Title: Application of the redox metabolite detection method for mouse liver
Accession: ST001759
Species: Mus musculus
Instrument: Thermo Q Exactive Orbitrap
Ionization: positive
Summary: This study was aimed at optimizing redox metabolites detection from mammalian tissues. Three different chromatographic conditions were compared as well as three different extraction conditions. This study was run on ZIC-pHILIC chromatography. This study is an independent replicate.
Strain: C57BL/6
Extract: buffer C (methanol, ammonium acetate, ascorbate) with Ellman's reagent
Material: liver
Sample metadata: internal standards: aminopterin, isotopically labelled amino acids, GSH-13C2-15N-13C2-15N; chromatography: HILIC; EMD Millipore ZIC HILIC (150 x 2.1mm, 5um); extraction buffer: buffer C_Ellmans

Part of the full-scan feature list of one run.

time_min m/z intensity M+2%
8.51 250.051 2.0e5 -
8.51 302.070 1.7e5 -
8.51 280.092 1.4e5 -
8.51 275.135 1.2e5 -
8.51 256.090 9.4e4 -
8.51 323.000 7.6e4 -
8.51 230.113 7.4e4 -
8.51 416.107 6.4e4 -
8.51 200.103 6.3e4 -
8.51 212.064 4.9e4 -
8.51 360.062 4.6e4 -
8.51 499.204 3.3e4 -
8.51 384.150 3.3e4 -
8.54 219.026 3.0e5 -
8.54 407.075 3.0e5 -
8.54 123.989 2.1e5 -
8.54 176.128 1.6e5 -
8.54 389.239 1.0e5 -
8.54 303.068 7.4e4 -
8.54 204.098 7.1e4 -
8.54 181.028 6.9e4 -
8.54 495.075 6.3e4 -
8.54 453.052 5.8e4 -
8.54 268.079 5.2e4 -
8.54 356.146 3.9e4 -
8.54 494.079 3.5e4 -
8.54 203.040 3.2e4 -
8.54 248.016 3.0e4 -
8.56 202.069 2.3e5 -
8.56 148.097 2.0e5 -
8.56 306.030 1.5e5 -
8.56 340.111 1.0e5 -
8.56 205.118 8.4e4 -
8.56 163.071 7.2e4 -
8.56 323.021 6.9e4 -
8.56 177.087 6.9e4 -
8.56 172.072 4.8e4 -
8.56 185.092 2.9e4 -
8.59 230.027 2.2e5 -
8.59 234.108 1.9e5 -
